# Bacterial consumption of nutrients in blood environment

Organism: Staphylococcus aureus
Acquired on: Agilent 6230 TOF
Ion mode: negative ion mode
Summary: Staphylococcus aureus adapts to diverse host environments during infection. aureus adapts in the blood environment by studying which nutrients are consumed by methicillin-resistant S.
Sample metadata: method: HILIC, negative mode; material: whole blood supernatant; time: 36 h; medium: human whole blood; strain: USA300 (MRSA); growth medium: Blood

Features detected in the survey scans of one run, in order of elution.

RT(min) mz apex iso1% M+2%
10.44 270.879 9.2e3 - -
10.46 155.006 7.5e3 - -
10.46 744.705 6.4e3 - -
10.47 145.964 2.1e4 - -
10.47 302.096 9.1e3 - -
10.47 1038.004 8.8e3 - -
10.49 118.930 2.0e4 - -
10.49 326.186 6.4e3 - -
10.49 576.778 6.4e3 - -
10.51 288.191 1.5e4 - -
10.51 658.741 9.4e3 - -
10.51 312.171 7.5e3 - -
10.51 357.178 7.3e3 - -
10.52 181.981 1.5e4 - -
10.52 495.302 1.3e4 - -
10.54 386.054 9.3e3 - -
10.54 157.010 7.2e3 - -
10.56 356.179 3.3e4 27 -
10.56 574.778 9.8e3 - -
10.56 490.817 9.3e3 - -
10.56 642.765 9.0e3 - -
10.57 240.087 1.8e4 - -
10.57 220.948 1.2e4 - -
10.57 208.971 8.0e3 - -
10.57 644.766 6.4e3 - -
10.59 120.927 1.0e4 - -
10.59 204.091 9.2e3 - -
10.59 216.022 6.7e3 - -
10.61 172.951 7.1e3 - -
10.64 362.941 6.4e3 - -
10.66 111.876 9.5e3 - -
10.66 204.088 7.8e3 - -
10.66 1022.857 6.6e3 - -
10.67 213.939 2.8e4 - -
10.67 211.081 6.3e3 - -
10.69 154.974 1.3e4 - -
10.71 1021.639 1.1e4 - -
10.71 620.833 7.5e3 - -
10.71 449.268 6.5e3 - -
10.71 242.021 6.2e3 - -
